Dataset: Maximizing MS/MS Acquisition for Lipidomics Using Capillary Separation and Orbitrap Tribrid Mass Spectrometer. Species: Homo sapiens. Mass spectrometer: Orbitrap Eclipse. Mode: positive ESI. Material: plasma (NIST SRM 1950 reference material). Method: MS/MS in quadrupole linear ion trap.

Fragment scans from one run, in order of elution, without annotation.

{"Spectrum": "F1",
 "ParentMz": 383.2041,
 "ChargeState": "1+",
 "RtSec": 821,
 "masses": [57.0020, 81.0301, 97.0400, 107.0970, 119.1021, 120.8970, 133.0680, 135.1750, 161.0261, 197.1451, 213.1680, 242.1001, 267.0410, 277.1060, 305.0710, 323.1660, 327.0020, 365.1670],
 "heights": [117, 86, 94, 81, 999, 281, 180, 80, 91, 641, 977, 182, 75, 76, 104, 134, 316, 237]}

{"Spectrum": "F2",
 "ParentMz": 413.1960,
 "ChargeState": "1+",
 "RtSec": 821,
 "masses": [56.9020, 71.0461, 80.9690, 83.1080, 85.0561, 111.0460, 115.0341, 119.0971, 123.1130, 128.9791, 133.0540, 141.0130, 158.9521, 202.0980, 203.1070, 301.1750, 395.2900, 395.8741],
 "heights": [81, 182, 158, 187, 132, 184, 83, 969, 252, 151, 999, 84, 107, 131, 126, 287, 246, 84]}

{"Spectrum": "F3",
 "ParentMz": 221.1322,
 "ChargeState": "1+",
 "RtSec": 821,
 "masses": [57.0060, 72.9761, 75.0311, 91.0721, 92.0980, 93.1240, 109.1480, 121.0161, 135.0830, 149.0051, 163.0730, 167.0560, 177.0550, 181.0450, 193.0870, 195.1780, 208.0520, 209.0150],
 "heights": [91, 285, 115, 320, 55, 171, 67, 66, 55, 999, 69, 60, 83, 76, 54, 57, 73, 147]}

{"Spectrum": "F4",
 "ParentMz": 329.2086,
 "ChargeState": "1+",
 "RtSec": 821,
 "masses": [56.9610, 69.0120, 81.1030, 95.1000, 97.0790, 98.9500, 109.0771, 121.1190, 165.0291, 175.0381, 187.0950, 217.1260, 222.1090, 229.2321, 240.1171, 268.3110, 272.9321, 311.1951],
 "heights": [81, 82, 67, 65, 108, 999, 63, 68, 132, 109, 119, 60, 111, 71, 177, 133, 83, 137]}

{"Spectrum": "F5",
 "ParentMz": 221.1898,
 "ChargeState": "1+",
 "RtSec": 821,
 "masses": [56.9771, 73.0551, 74.9840, 91.0240, 95.0420, 105.0981, 123.0530, 128.1100, 133.0461, 137.0590, 143.0820, 150.9940, 161.0491, 164.9901, 175.1371, 179.0621, 192.0770, 193.0660],
 "heights": [155, 558, 26, 999, 84, 185, 27, 82, 35, 159, 833, 42, 145, 184, 41, 269, 34, 54]}

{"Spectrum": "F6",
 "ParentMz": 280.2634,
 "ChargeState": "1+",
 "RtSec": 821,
 "masses": [56.9700, 57.8910, 67.0780, 83.0561, 87.1111, 95.1120, 97.1131, 101.0770, 123.1161, 149.0741, 149.9920, 151.0371, 206.1611, 207.1690, 221.2330, 224.0140, 245.2500, 262.1690],
 "heights": [196, 59, 37, 33, 23, 59, 57, 34, 36, 838, 999, 44, 24, 27, 24, 28, 24, 70]}

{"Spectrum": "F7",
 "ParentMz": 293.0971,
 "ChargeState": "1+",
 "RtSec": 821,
 "masses": [56.9850, 95.0740, 100.9680, 121.0350, 123.0270, 149.1720, 180.9800, 197.0381, 209.1550, 219.1921, 233.1510, 237.1420, 275.2381],
 "heights": [31, 22, 86, 24, 999, 42, 42, 150, 35, 20, 39, 60, 25]}

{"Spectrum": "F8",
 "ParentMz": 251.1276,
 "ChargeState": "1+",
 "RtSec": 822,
 "masses": [56.9311, 58.9050, 80.9501, 83.0031, 95.1260, 98.9650, 104.9630, 107.1270, 120.0021, 133.0610, 148.9790, 152.9210, 175.0910, 191.0860, 195.0510, 218.1361, 233.1221, 251.1301],
 "heights": [192, 999, 88, 108, 127, 203, 206, 106, 90, 648, 281, 99, 74, 85, 100, 127, 238, 768]}

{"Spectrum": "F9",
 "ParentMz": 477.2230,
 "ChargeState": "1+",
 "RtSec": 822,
 "masses": [119.0940, 120.0330, 133.1521, 149.0130, 167.0450, 169.0851, 221.1080, 223.1870, 225.0140, 226.9680, 239.0110, 240.1140, 241.1100, 296.8781, 297.1811, 299.0610, 301.0640, 371.1370],
 "heights": [999, 519, 224, 273, 250, 175, 255, 271, 384, 365, 325, 193, 301, 220, 209, 256, 477, 562]}

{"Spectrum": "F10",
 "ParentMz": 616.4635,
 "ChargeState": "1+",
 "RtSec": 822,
 "masses": [71.0701, 83.0600, 85.0711, 87.0030, 89.0030, 116.9970, 118.9970, 133.0531, 175.0981, 177.0701, 221.0110, 229.1520, 273.2581, 379.0470, 459.1781, 494.1670, 598.5300, 599.2890],
 "heights": [246, 101, 419, 39, 722, 64, 134, 999, 61, 306, 138, 75, 97, 78, 67, 49, 65, 167]}

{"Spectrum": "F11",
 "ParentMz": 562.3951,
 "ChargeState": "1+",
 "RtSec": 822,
 "masses": [87.0500, 89.0021, 102.1160, 119.0821, 121.1520, 131.0820, 133.0230, 134.0910, 147.0740, 165.0991, 177.1530, 184.0050, 190.9500, 219.1340, 263.1700, 307.0910, 447.0961, 545.4161],
 "heights": [81, 404, 90, 177, 75, 66, 999, 171, 100, 105, 181, 68, 64, 191, 489, 112, 84, 206]}

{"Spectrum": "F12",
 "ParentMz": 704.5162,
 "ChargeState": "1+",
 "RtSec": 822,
 "masses": [71.0170, 83.0300, 83.8970, 86.9660, 89.0111, 117.1140, 133.0260, 176.9601, 184.0490, 220.9761, 222.8530, 265.2710, 421.1721, 441.3770, 468.2990, 547.3250, 637.6100, 660.3690],
 "heights": [380, 126, 80, 88, 999, 203, 865, 334, 102, 98, 96, 149, 73, 84, 161, 90, 89, 77]}

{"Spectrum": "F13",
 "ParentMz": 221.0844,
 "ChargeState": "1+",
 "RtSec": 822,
 "masses": [57.0030, 72.9950, 75.1081, 91.0270, 92.0820, 93.0510, 95.0690, 105.1300, 121.0870, 144.9420, 149.0030, 167.0110, 176.9950, 181.0341, 195.0870, 205.1150, 208.1420, 208.9980],
 "heights": [93, 252, 113, 227, 72, 160, 75, 67, 103, 58, 999, 62, 86, 74, 56, 58, 66, 67]}

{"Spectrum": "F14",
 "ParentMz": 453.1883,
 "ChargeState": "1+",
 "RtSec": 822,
 "masses": [81.0170, 89.0271, 119.0571, 120.0721, 121.0230, 123.1480, 124.8950, 134.9680, 136.0511, 166.9710, 210.2090, 227.1110, 379.3801, 393.2910, 407.2340, 417.4130, 435.2570, 436.3150],
 "heights": [36, 36, 999, 616, 49, 39, 27, 65, 69, 28, 116, 37, 28, 84, 51, 52, 123, 98]}

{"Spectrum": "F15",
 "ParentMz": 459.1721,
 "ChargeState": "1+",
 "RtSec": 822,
 "masses": [82.0810, 97.0541, 118.8371, 119.1480, 120.0711, 133.0341, 135.0490, 148.9270, 150.0571, 151.0320, 159.0170, 173.1160, 216.1330, 225.1070, 226.0420, 240.0320, 265.0830, 300.0790],
 "heights": [43, 37, 50, 999, 127, 369, 128, 24, 54, 49, 25, 25, 24, 24, 24, 26, 66, 25]}

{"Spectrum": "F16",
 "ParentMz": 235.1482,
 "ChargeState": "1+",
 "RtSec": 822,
 "masses": [56.9821, 81.0510, 91.0610, 95.0370, 105.0891, 109.0860, 123.0340, 133.1001, 135.0510, 147.0240, 161.1210, 175.1200, 179.0831, 189.2051, 193.1001, 217.1100, 219.1880, 220.1440],
 "heights": [999, 29, 31, 38, 26, 30, 57, 42, 30, 22, 25, 26, 936, 22, 21, 52, 40, 23]}

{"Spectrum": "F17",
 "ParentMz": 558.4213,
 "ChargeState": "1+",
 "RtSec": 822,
 "masses": [58.9480, 71.0391, 85.0051, 87.0810, 89.0470, 117.1250, 119.0790, 123.1550, 127.1300, 133.0720, 161.0700, 177.0441, 220.9980, 372.0231, 397.3900, 399.0470, 523.4141, 541.3390],
 "heights": [274, 195, 252, 175, 999, 344, 361, 163, 162, 535, 228, 313, 159, 216, 275, 196, 240, 339]}

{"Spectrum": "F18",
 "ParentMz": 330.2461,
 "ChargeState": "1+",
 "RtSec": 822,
 "masses": [66.9891, 68.9900, 81.0601, 85.0620, 91.0281, 95.0650, 99.0560, 109.0520, 111.1100, 113.0210, 123.1201, 131.0690, 137.0490, 148.9801, 223.1010, 239.2340, 295.2500, 313.1041],
 "heights": [390, 74, 149, 211, 999, 359, 163, 144, 129, 382, 138, 94, 75, 471, 97, 78, 133, 76]}

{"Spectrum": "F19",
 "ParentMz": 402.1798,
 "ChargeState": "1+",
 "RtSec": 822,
 "masses": [56.9310, 89.0440, 119.0570, 149.0060, 222.0420, 223.0870, 225.1271, 225.9320, 226.9620, 228.0150, 241.0840, 243.1540, 292.9920, 298.1950, 301.9760, 349.0790, 362.9700, 387.1980],
 "heights": [383, 364, 490, 635, 406, 397, 310, 520, 999, 375, 616, 298, 483, 474, 344, 374, 449, 442]}

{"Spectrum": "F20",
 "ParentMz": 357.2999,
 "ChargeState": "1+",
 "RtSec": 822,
 "masses": [73.0070, 80.9730, 91.0530, 93.1080, 95.1271, 99.0040, 109.0970, 121.0331, 123.1300, 135.1351, 147.0311, 161.0420, 175.0410, 215.0361, 247.2230, 285.1470, 287.0261, 339.0770],
 "heights": [724, 677, 794, 461, 637, 630, 659, 554, 571, 551, 442, 496, 542, 564, 573, 501, 999, 528]}

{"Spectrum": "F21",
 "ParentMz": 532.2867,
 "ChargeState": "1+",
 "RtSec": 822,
 "masses": [83.0270, 84.0501, 100.0970, 112.0700, 119.0201, 122.0500, 123.0880, 124.0860, 125.0571, 159.0420, 170.1220, 202.1480, 202.9490, 279.2080, 298.1041, 395.3550, 485.2780, 514.3621],
 "heights": [165, 289, 999, 89, 263, 139, 572, 138, 266, 444, 113, 125, 79, 87, 92, 441, 109, 128]}

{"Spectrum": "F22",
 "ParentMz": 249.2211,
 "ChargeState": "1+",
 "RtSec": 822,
 "masses": [57.0811, 81.0810, 105.0731, 109.1220, 118.1020, 133.0870, 137.0440, 143.1370, 147.0791, 149.0850, 161.0520, 171.0000, 193.0880, 203.1060, 207.0250, 221.2460, 231.1340, 234.0310],
 "heights": [372, 89, 180, 113, 95, 82, 178, 114, 110, 112, 248, 83, 999, 95, 83, 117, 110, 170]}

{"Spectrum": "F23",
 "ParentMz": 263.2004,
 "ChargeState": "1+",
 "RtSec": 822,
 "masses": [56.9631, 81.0520, 82.9750, 95.0060, 107.0340, 109.1400, 123.0570, 133.0711, 135.1431, 145.1090, 147.1750, 151.0560, 160.9460, 163.1100, 164.9831, 189.1390, 203.1330, 220.9480],
 "heights": [601, 586, 355, 663, 497, 478, 590, 999, 347, 404, 532, 391, 484, 503, 381, 408, 396, 371]}

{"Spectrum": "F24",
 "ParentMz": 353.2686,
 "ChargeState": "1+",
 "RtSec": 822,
 "masses": [80.9820, 94.9510, 97.1070, 99.1021, 99.9350, 119.0480, 132.9910, 135.0400, 138.0630, 195.1810, 240.8540, 241.1790, 293.1161, 295.2751, 297.1641, 335.1581],
 "heights": [32, 26, 21, 95, 46, 146, 35, 21, 36, 37, 30, 65, 29, 22, 999, 78]}

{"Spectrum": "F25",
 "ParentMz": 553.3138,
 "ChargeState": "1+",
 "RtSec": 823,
 "masses": [137.9901, 167.8711, 220.9700, 222.0331, 222.9381, 223.9820, 225.0730, 226.1190, 227.0970, 239.9241, 241.0080, 241.9100, 297.0760, 298.9630, 301.0450, 335.1071, 372.0470, 553.3100],
 "heights": [167, 132, 178, 217, 139, 149, 249, 136, 281, 324, 359, 126, 126, 124, 175, 928, 214, 999]}

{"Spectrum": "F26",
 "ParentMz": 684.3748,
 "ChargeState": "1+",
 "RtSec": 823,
 "masses": [73.0680, 91.0600, 119.0971, 133.0600, 149.0020, 166.9790, 221.1630, 225.0240, 239.0251, 278.9021, 284.9701, 298.7840, 299.1810, 341.0560, 355.0660, 359.0341, 371.2411, 429.1220],
 "heights": [210, 74, 132, 80, 111, 60, 199, 124, 167, 61, 146, 82, 96, 183, 633, 999, 65, 656]}

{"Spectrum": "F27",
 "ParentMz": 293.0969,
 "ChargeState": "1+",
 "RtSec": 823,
 "masses": [56.9571, 89.0501, 101.0820, 122.9940, 124.0070, 156.9400, 161.0741, 165.0950, 171.1600, 175.1780, 179.0680, 193.0260, 198.0221, 203.0771, 221.1030, 234.2570, 238.0930, 277.0610],
 "heights": [313, 29, 30, 261, 170, 38, 489, 155, 29, 74, 59, 30, 33, 354, 999, 26, 85, 91]}

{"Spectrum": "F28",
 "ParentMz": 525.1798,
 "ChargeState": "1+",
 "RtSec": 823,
 "masses": [97.0101, 123.0620, 159.1191, 184.9131, 186.9491, 197.1341, 238.9770, 241.0311, 285.1860, 336.8640, 337.2180, 360.9750, 392.9210, 413.0601, 462.1850, 469.1501, 490.2700, 507.2590],
 "heights": [39, 50, 36, 38, 42, 31, 75, 65, 30, 88, 42, 73, 52, 259, 51, 999, 30, 65]}

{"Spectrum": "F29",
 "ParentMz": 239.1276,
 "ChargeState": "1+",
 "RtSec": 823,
 "masses": [56.9720, 69.0061, 72.9260, 81.0410, 83.0280, 89.0061, 91.0691, 105.0631, 109.1381, 119.1271, 123.1610, 133.1091, 136.9620, 161.0810, 165.0220, 183.0160, 193.2110, 221.1030],
 "heights": [83, 25, 82, 36, 30, 27, 332, 64, 35, 999, 51, 36, 35, 23, 41, 29, 27, 202]}

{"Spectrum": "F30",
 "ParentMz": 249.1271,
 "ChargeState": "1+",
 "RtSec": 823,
 "masses": [57.0271, 81.1131, 95.1090, 105.0910, 109.0690, 118.0770, 121.0721, 133.0571, 137.0721, 143.0421, 147.1020, 161.1210, 171.0511, 175.1140, 193.1301, 221.1861, 231.1790, 234.0780],
 "heights": [424, 93, 101, 156, 102, 112, 111, 128, 224, 153, 102, 252, 161, 88, 999, 98, 131, 169]}

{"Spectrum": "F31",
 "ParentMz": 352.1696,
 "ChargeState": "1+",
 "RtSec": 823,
 "masses": [57.0071, 70.9310, 81.1060, 89.0490, 95.1270, 99.0021, 101.0790, 114.9820, 123.0210, 124.0680, 133.0160, 136.9830, 138.0350, 164.0551, 202.1460, 212.1881, 220.1230, 256.3240],
 "heights": [47, 31, 41, 57, 30, 999, 42, 39, 110, 186, 42, 39, 554, 31, 63, 35, 32, 66]}

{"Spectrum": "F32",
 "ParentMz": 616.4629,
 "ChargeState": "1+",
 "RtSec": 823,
 "masses": [70.9920, 85.0160, 88.9960, 120.8751, 123.0150, 131.0000, 133.0900, 134.1250, 178.0640, 210.9940, 217.0700, 221.0341, 403.2000, 469.0611, 510.1040, 543.1130, 599.4171, 600.5190],
 "heights": [384, 321, 959, 219, 151, 193, 999, 172, 207, 155, 166, 311, 213, 177, 170, 173, 171, 235]}

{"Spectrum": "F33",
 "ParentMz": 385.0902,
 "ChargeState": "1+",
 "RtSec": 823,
 "masses": [72.9691, 91.0490, 99.0520, 102.1070, 119.0550, 123.1390, 133.0901, 149.0260, 167.0200, 202.0750, 221.1171, 225.0661, 226.9860, 239.0591, 280.9700, 295.0630, 299.0471, 329.1841],
 "heights": [149, 128, 83, 40, 120, 38, 73, 186, 173, 37, 393, 999, 142, 452, 39, 140, 224, 42]}

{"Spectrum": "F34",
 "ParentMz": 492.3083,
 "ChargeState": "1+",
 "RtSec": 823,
 "masses": [60.0770, 86.0240, 104.1380, 119.1001, 155.0060, 184.1270, 193.1370, 202.0151, 283.9710, 285.2920, 306.0851, 357.0370, 379.2821, 385.2480, 397.1570, 404.0211, 456.1020, 474.3580],
 "heights": [73, 54, 478, 85, 43, 999, 48, 80, 36, 56, 36, 37, 45, 68, 40, 38, 38, 164]}

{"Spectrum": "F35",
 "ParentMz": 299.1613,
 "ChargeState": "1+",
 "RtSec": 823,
 "masses": [56.9710, 57.9221, 70.9580, 81.0290, 85.0700, 86.0590, 102.0840, 111.1180, 123.1370, 143.1080, 159.0331, 202.1050, 216.0860, 244.1890, 254.2470, 265.2510, 282.2640, 283.9780],
 "heights": [371, 188, 130, 203, 108, 855, 182, 105, 668, 160, 132, 169, 280, 143, 154, 141, 999, 129]}

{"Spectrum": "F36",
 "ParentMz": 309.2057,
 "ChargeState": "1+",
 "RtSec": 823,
 "masses": [56.9831, 58.9621, 68.8931, 81.0610, 82.9591, 85.0551, 94.9970, 109.0451, 120.9621, 123.0930, 133.0900, 149.1551, 179.0660, 197.0600, 207.0850, 221.1540, 253.0011, 291.1620],
 "heights": [439, 999, 86, 99, 137, 91, 135, 157, 89, 463, 78, 96, 105, 78, 271, 80, 131, 108]}

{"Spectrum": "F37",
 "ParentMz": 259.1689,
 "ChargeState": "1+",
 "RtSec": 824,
 "masses": [57.0090, 107.0860, 109.1210, 111.0741, 119.0611, 123.0150, 128.9950, 133.1120, 147.0880, 157.0160, 158.9520, 161.0790, 173.0370, 174.9840, 185.0710, 199.1421, 217.0681, 241.1420],
 "heights": [379, 289, 257, 401, 272, 388, 313, 241, 295, 258, 265, 247, 999, 287, 260, 285, 391, 421]}

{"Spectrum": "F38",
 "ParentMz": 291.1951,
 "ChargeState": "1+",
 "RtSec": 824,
 "masses": [56.9670, 69.0320, 80.9950, 83.0041, 85.0790, 89.0580, 95.0421, 105.0510, 107.0440, 121.0660, 123.0680, 135.1381, 149.0890, 196.9830, 245.1931, 249.1620, 255.2811, 273.1200],
 "heights": [319, 193, 159, 150, 334, 184, 180, 200, 176, 999, 425, 157, 175, 277, 136, 227, 151, 318]}

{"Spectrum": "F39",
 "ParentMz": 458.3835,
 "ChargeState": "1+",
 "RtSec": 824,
 "masses": [80.9891, 102.0791, 109.0400, 118.9911, 120.0860, 123.1290, 127.1141, 133.1660, 139.1150, 143.0780, 153.0630, 161.0040, 181.0251, 198.9390, 202.8730, 203.1790, 311.8690, 441.1801],
 "heights": [94, 145, 149, 740, 269, 203, 999, 224, 114, 96, 98, 138, 429, 117, 176, 235, 99, 115]}

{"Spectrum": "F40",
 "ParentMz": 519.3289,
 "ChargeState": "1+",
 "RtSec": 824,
 "masses": [72.9830, 101.9811, 149.0490, 167.0371, 184.0581, 213.1351, 221.0081, 225.0461, 226.9690, 238.9110, 241.1240, 298.6910, 299.0680, 301.0680, 333.0851, 345.0500, 415.0830, 501.2280],
 "heights": [163, 358, 292, 199, 169, 485, 224, 176, 188, 174, 852, 154, 788, 999, 433, 226, 223, 684]}

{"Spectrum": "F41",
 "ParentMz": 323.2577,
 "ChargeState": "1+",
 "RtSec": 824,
 "masses": [57.0821, 80.9891, 83.0151, 95.0340, 109.0880, 121.0731, 122.9970, 133.0910, 135.0460, 149.0230, 161.1101, 179.1270, 199.1270, 200.1410, 209.0351, 263.2130, 277.1310, 305.1480],
 "heights": [462, 367, 319, 417, 664, 471, 896, 320, 266, 291, 259, 319, 605, 629, 255, 554, 298, 999]}

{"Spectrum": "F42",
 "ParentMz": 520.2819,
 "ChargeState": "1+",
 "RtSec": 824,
 "masses": [88.0531, 102.0770, 104.1440, 119.0110, 167.0741, 184.0560, 212.8191, 241.1090, 242.2301, 298.8190, 300.0161, 301.1660, 332.9510, 334.2300, 383.2660, 460.4870, 502.2860, 520.2770],
 "heights": [999, 45, 397, 73, 29, 921, 33, 35, 33, 36, 53, 55, 30, 41, 32, 29, 213, 662]}

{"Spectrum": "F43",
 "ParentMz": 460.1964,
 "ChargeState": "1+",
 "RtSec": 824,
 "masses": [96.9940, 107.0680, 119.1360, 120.1251, 133.0480, 135.0511, 148.9620, 150.0231, 150.9971, 167.0350, 216.1000, 225.0401, 226.0570, 239.0851, 239.9960, 246.1620, 265.0970, 300.0540],
 "heights": [33, 30, 999, 94, 329, 110, 32, 84, 76, 41, 44, 50, 48, 56, 28, 31, 53, 36]}

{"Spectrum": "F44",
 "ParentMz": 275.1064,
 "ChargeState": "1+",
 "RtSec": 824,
 "masses": [57.0090, 71.0540, 85.0591, 95.0231, 104.9891, 107.1280, 109.1000, 135.0931, 147.0241, 149.0300, 165.1421, 173.1171, 187.0851, 197.0730, 201.1540, 205.1880, 247.2140, 257.1960],
 "heights": [25, 29, 64, 79, 999, 24, 31, 31, 35, 27, 21, 24, 21, 605, 26, 20, 27, 131]}

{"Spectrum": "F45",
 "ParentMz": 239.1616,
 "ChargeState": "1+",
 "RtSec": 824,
 "masses": [44.9220, 56.9341, 73.0001, 81.0200, 89.0100, 91.0630, 94.9301, 105.0721, 109.0840, 119.1180, 122.9921, 133.0830, 165.0010, 182.9760, 221.1320],
 "heights": [28, 48, 46, 22, 28, 306, 25, 43, 22, 999, 23, 31, 33, 36, 131]}

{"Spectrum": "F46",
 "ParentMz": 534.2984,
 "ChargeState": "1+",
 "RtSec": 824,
 "masses": [85.0051, 100.0761, 102.0930, 119.0290, 123.1041, 142.0190, 148.9560, 159.0120, 221.0560, 222.1220, 224.9890, 226.0070, 239.0590, 239.9990, 296.0660, 299.0690, 300.0321, 355.9740],
 "heights": [48, 137, 999, 98, 72, 44, 62, 65, 97, 140, 109, 74, 184, 159, 43, 86, 95, 49]}

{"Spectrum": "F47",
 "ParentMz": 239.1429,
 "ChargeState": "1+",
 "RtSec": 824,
 "masses": [57.0080, 58.9491, 69.0550, 81.0730, 91.0421, 95.0710, 104.9721, 107.0871, 109.1341, 121.1530, 133.0750, 137.1170, 161.0501, 181.0331, 191.0860, 209.0760, 219.1370, 237.2230],
 "heights": [203, 105, 117, 108, 122, 133, 122, 90, 120, 94, 91, 97, 98, 150, 172, 114, 95, 999]}

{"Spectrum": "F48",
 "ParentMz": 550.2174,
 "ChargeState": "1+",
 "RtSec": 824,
 "masses": [137.9771, 149.0130, 221.0681, 222.0981, 223.0560, 224.0311, 224.9510, 227.0070, 239.0821, 239.9110, 240.2950, 241.0460, 242.0470, 297.1440, 299.9040, 301.1731, 335.2020, 372.0561],
 "heights": [91, 86, 105, 104, 132, 88, 176, 145, 346, 113, 101, 283, 82, 115, 102, 79, 999, 130]}

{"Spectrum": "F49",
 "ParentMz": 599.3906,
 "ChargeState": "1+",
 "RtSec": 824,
 "masses": [83.9851, 102.1370, 119.1441, 123.0210, 133.1340, 184.1580, 216.0730, 295.1400, 297.9791, 298.3581, 302.0110, 331.1870, 385.1790, 450.1900, 477.3531, 564.3170, 581.0970, 581.4710],
 "heights": [145, 542, 473, 372, 191, 540, 999, 143, 598, 751, 223, 145, 196, 167, 173, 157, 144, 161]}

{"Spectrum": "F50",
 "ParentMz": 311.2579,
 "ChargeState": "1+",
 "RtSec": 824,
 "masses": [56.9530, 68.9950, 73.0070, 83.0581, 85.0901, 91.1060, 97.0550, 123.1100, 199.0641, 221.0060, 225.0800, 227.1060, 237.1230, 239.1351, 251.1760, 255.1741, 265.0821, 293.1650],
 "heights": [130, 55, 200, 73, 55, 198, 82, 86, 75, 802, 469, 68, 65, 999, 67, 123, 75, 183]}

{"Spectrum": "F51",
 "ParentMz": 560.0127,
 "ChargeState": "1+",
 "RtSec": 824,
 "masses": [81.0830, 86.0981, 100.0511, 119.1120, 133.1230, 253.0690, 294.3190, 300.7280, 314.0970, 335.2531, 404.0871, 439.1471, 455.1960, 459.2251, 500.9991, 516.1650, 519.9980, 542.1670],
 "heights": [587, 601, 505, 893, 448, 372, 403, 464, 698, 591, 418, 747, 490, 561, 937, 364, 656, 999]}

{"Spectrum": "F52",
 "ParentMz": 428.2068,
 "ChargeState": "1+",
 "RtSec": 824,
 "masses": [56.9050, 58.0190, 70.9850, 71.9730, 81.0830, 97.1031, 119.0551, 121.1430, 122.0911, 139.1040, 140.0700, 167.0001, 185.2081, 186.0760, 203.1241, 204.1090, 322.1770, 339.2870],
 "heights": [143, 36, 182, 47, 40, 43, 37, 133, 52, 340, 170, 35, 289, 185, 999, 696, 44, 71]}

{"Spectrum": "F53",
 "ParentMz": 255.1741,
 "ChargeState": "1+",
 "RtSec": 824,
 "masses": [57.0261, 69.0791, 69.9730, 81.1071, 88.0110, 89.0851, 95.0300, 96.9580, 119.0861, 124.0890, 136.1730, 157.9380, 196.0411, 199.0620, 200.1200, 212.9680, 228.1940, 238.1981],
 "heights": [263, 266, 112, 142, 224, 141, 143, 147, 999, 306, 125, 176, 225, 167, 684, 131, 123, 118]}

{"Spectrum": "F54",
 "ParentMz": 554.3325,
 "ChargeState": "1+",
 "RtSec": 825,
 "masses": [123.0510, 124.0690, 138.1200, 149.0181, 222.9850, 225.1670, 227.0800, 239.0800, 241.0770, 242.0511, 256.1290, 257.1370, 300.9800, 334.8880, 335.1930, 336.1640, 354.3290, 536.2930],
 "heights": [162, 142, 170, 135, 224, 221, 162, 135, 388, 222, 229, 224, 181, 243, 248, 698, 999, 131]}

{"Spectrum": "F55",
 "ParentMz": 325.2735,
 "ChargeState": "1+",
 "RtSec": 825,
 "masses": [57.0021, 68.9580, 70.9920, 80.9670, 83.0241, 85.1100, 95.1131, 97.1260, 107.0260, 109.1280, 111.0700, 119.1221, 123.0790, 145.0640, 237.1240, 264.9900, 269.0790, 307.2480],
 "heights": [821, 390, 577, 416, 379, 324, 685, 469, 269, 566, 489, 267, 476, 323, 288, 373, 590, 999]}

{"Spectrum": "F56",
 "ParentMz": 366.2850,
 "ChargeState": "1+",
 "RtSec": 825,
 "masses": [56.9831, 58.9400, 81.0751, 84.9251, 88.0500, 94.9700, 117.0271, 121.0460, 133.1060, 159.0840, 193.1650, 195.1490, 202.0321, 225.1410, 306.2000, 330.2531, 348.1931, 349.3530],
 "heights": [999, 292, 239, 428, 342, 183, 268, 174, 437, 207, 210, 203, 327, 402, 265, 172, 511, 385]}

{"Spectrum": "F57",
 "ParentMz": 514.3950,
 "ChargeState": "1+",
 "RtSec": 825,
 "masses": [71.0520, 85.1000, 88.0491, 89.0020, 100.0741, 102.0310, 119.1410, 133.0840, 135.0680, 159.1951, 177.1210, 283.1951, 291.1940, 314.1330, 407.3120, 415.1070, 443.3560, 455.3370],
 "heights": [125, 118, 199, 281, 999, 138, 258, 349, 56, 64, 123, 63, 96, 57, 183, 65, 90, 153]}

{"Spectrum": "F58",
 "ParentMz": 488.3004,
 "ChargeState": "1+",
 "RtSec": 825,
 "masses": [74.0690, 99.1261, 119.0940, 126.9110, 129.0260, 133.0731, 135.0490, 164.9670, 227.0630, 232.2051, 246.1830, 285.0831, 327.0601, 415.1450, 417.1081, 466.2920, 470.2721, 488.2960],
 "heights": [398, 47, 643, 46, 49, 51, 197, 43, 46, 45, 43, 44, 59, 52, 54, 45, 48, 999]}

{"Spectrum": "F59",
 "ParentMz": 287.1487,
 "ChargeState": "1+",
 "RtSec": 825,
 "masses": [56.9940, 69.0650, 83.0090, 84.9850, 98.9901, 105.0430, 109.0720, 111.0721, 159.0721, 161.0330, 161.9280, 170.9790, 175.0060, 213.0451, 227.0810, 229.0541, 259.2060, 269.2121],
 "heights": [263, 435, 181, 184, 937, 194, 220, 622, 177, 184, 234, 271, 274, 237, 362, 183, 230, 999]}

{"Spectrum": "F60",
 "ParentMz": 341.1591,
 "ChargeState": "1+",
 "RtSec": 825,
 "masses": [54.9471, 56.9571, 69.0190, 70.9390, 72.9300, 80.9790, 91.0870, 95.0561, 99.1151, 109.0591, 133.1350, 135.0810, 177.0950, 229.0880, 285.1270, 305.2010, 323.1451, 324.9550],
 "heights": [136, 71, 47, 46, 999, 92, 877, 52, 708, 74, 48, 60, 61, 97, 134, 49, 99, 361]}

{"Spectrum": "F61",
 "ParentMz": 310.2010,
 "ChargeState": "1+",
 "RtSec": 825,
 "masses": [57.0110, 58.9460, 69.0741, 81.0061, 83.0611, 84.0921, 95.0440, 97.0901, 101.0060, 123.0670, 198.1250, 218.9641, 219.2690, 247.1400, 250.0931, 265.0951, 293.2251, 310.1971],
 "heights": [253, 270, 110, 55, 80, 71, 63, 123, 408, 126, 80, 71, 108, 242, 155, 143, 65, 999]}

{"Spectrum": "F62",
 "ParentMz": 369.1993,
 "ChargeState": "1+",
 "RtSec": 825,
 "masses": [73.0171, 91.0170, 149.0670, 167.0161, 225.0121, 280.9970, 282.9630, 299.0340, 299.6920, 313.1030, 327.0381],
 "heights": [71, 63, 888, 779, 69, 177, 50, 999, 20, 36, 155]}

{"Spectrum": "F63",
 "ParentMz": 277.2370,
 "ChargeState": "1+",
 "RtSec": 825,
 "masses": [56.9561, 133.0830, 157.0020, 159.0650, 161.0291, 164.9820, 173.0960, 175.1310, 177.1020, 179.0390, 183.1720, 193.0670, 203.0880, 217.1270, 219.0620, 221.1080, 235.1711, 259.1700],
 "heights": [420, 56, 78, 201, 282, 229, 56, 99, 67, 172, 99, 57, 48, 73, 51, 377, 999, 49]}

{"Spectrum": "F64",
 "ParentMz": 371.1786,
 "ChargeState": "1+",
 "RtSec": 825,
 "masses": [56.9510, 71.1001, 72.9921, 91.0411, 101.0520, 111.0411, 128.9951, 147.0511, 148.9691, 150.9770, 167.0300, 169.0890, 268.9770, 282.9910, 285.0670, 299.0040, 301.0360, 355.1790],
 "heights": [168, 207, 447, 429, 465, 778, 999, 440, 215, 133, 216, 109, 122, 63, 773, 160, 329, 269]}

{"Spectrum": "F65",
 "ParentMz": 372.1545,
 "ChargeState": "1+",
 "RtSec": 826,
 "masses": [59.9100, 71.0370, 73.0200, 85.0530, 90.9631, 100.0491, 101.0130, 111.0701, 129.0520, 129.9620, 146.9980, 284.9700, 286.0050, 300.9910, 302.0690, 313.3620, 314.1980, 356.0810],
 "heights": [181, 129, 306, 999, 333, 131, 180, 324, 445, 189, 151, 252, 462, 126, 179, 190, 189, 212]}

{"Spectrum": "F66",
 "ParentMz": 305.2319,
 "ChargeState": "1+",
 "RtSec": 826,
 "masses": [69.0870, 81.0460, 95.0560, 107.0410, 109.1320, 111.0411, 121.1230, 123.0351, 135.0490, 137.1360, 149.0621, 164.1170, 165.0300, 199.2081, 241.0830, 245.2751, 259.1770, 287.2281],
 "heights": [47, 101, 89, 49, 49, 85, 83, 69, 109, 47, 64, 818, 999, 725, 47, 61, 164, 123]}

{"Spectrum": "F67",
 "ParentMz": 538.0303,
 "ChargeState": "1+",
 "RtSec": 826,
 "masses": [61.9201, 104.1380, 148.9120, 166.8951, 178.9851, 184.0361, 282.9520, 299.0360, 299.9450, 301.0550, 347.1020, 360.9540, 417.0090, 456.9481, 476.9231, 494.7891, 505.1000, 520.3980],
 "heights": [115, 215, 279, 252, 120, 120, 191, 999, 471, 965, 151, 255, 563, 361, 142, 127, 322, 118]}

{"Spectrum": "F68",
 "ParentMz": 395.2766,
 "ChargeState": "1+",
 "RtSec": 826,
 "masses": [56.9910, 69.0170, 83.0970, 95.0340, 96.9980, 121.0380, 123.1480, 133.0341, 135.0531, 163.1211, 197.0030, 224.9350, 282.9961, 316.9171, 321.1330, 335.2180, 337.1861, 377.2111],
 "heights": [390, 245, 301, 683, 301, 873, 349, 955, 305, 259, 660, 461, 233, 232, 277, 999, 267, 710]}

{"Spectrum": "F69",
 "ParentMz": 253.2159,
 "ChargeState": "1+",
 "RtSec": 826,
 "masses": [57.0490, 68.9040, 71.0390, 81.0020, 95.1110, 100.1321, 109.0160, 111.1290, 121.0081, 123.9760, 128.0151, 161.0200, 169.9540, 198.1060, 211.1930, 212.1431, 236.2640, 239.0121],
 "heights": [999, 233, 285, 483, 889, 280, 279, 194, 281, 334, 195, 385, 211, 668, 223, 250, 436, 265]}

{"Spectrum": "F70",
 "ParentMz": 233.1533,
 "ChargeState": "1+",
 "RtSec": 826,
 "masses": [57.0140, 69.0090, 95.0290, 105.0821, 107.0871, 109.0970, 121.1341, 123.0530, 135.0640, 149.0550, 172.9961, 177.1080, 191.0700, 203.0130, 205.1900, 215.0920, 217.0830, 218.0840],
 "heights": [256, 144, 186, 180, 150, 192, 174, 161, 230, 252, 156, 303, 148, 155, 163, 221, 133, 999]}

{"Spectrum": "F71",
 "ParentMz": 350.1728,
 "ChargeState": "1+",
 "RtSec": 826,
 "masses": [55.9510, 81.0010, 115.0330, 123.1350, 124.0660, 133.1260, 135.9841, 143.1041, 147.0681, 162.0260, 171.0181, 218.0670, 243.0570, 243.9930, 256.1220],
 "heights": [30, 22, 22, 99, 314, 48, 999, 23, 26, 48, 59, 23, 25, 23, 37]}

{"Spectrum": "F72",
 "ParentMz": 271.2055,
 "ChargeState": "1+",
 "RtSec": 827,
 "masses": [56.9791, 68.9801, 71.0790, 81.1020, 83.0700, 85.0581, 95.0380, 97.0490, 107.1440, 109.1040, 121.0980, 123.1520, 147.1071, 197.1330, 211.1420, 215.1400, 228.9800, 253.2890],
 "heights": [999, 682, 414, 630, 526, 390, 998, 532, 309, 876, 326, 414, 323, 326, 305, 316, 301, 279]}

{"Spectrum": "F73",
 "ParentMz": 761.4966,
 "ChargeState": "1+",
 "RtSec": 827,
 "masses": [149.1180, 166.9870, 184.1010, 299.0490, 300.1640, 300.9420, 335.1620, 340.9860, 344.7640, 356.9990, 358.9230, 359.9030, 360.9761, 417.0121, 418.0440, 430.0661, 449.3701, 449.7860],
 "heights": [97, 129, 81, 287, 100, 143, 253, 89, 83, 82, 117, 68, 153, 75, 73, 76, 999, 105]}

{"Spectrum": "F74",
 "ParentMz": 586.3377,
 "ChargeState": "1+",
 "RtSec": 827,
 "masses": [86.9390, 89.0790, 119.0650, 133.1120, 177.0080, 283.1681, 569.3680],
 "heights": [21, 48, 999, 62, 21, 30, 137]}
